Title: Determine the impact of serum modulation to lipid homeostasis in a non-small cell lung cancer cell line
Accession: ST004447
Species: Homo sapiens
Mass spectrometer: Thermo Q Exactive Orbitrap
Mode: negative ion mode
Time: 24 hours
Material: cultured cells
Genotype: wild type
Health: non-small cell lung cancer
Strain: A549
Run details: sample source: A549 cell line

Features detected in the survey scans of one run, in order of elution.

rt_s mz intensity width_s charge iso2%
2051 225.062 1.1e5 52 - -
2051 697.150 4.6e4 11 - -
2051 363.038 5.8e4 64 - -
2051 844.161 4.4e4 41 - -
2054 881.156 7.2e4 142 - -
2054 975.183 4.9e4 25 - -
2055 886.173 1.3e5 430 - -
2055 713.159 5.2e4 37 - -
2056 379.156 6.9e4 822 - -
2057 634.991 5.9e4 58 - -
2057 1078.192 4.5e4 10 - -
2057 817.141 6.9e4 169 - -
2057 497.173 6.6e4 53 - -
2058 477.086 6.0e4 205 - -
2059 694.130 1.1e5 287 - -
2060 499.013 9.0e4 62 - -
2061 1073.198 6.7e4 289 - -
2061 783.140 5.1e4 48 - -
2062 239.087 2.5e5 65 - -
2063 976.215 4.7e4 31 - -
2065 209.060 1.0e5 56 - -
2065 306.082 8.2e4 53 - -
2065 431.025 8.0e4 58 - -
2065 702.979 5.9e4 44 - -
2066 502.850 4.8e4 51 - -
2067 432.866 5.8e4 70 - -
2068 509.042 1.8e5 50 - -
2068 389.062 5.7e4 43 - -
2069 761.180 4.4e4 19 - -
2069 809.179 4.3e4 7 - -
2069 783.143 4.7e4 4 - -
2071 770.968 5.2e4 46 - -
2072 373.067 2.4e5 54 - -
2074 341.109 2.5e5 54 1 -
2074 567.002 7.1e4 58 - -
2075 441.054 2.3e5 52 - -
2075 523.090 4.6e4 37 - -
2076 577.030 1.3e5 45 - -
2076 636.831 7.2e4 56 - -
2077 945.170 7.3e4 276 - -
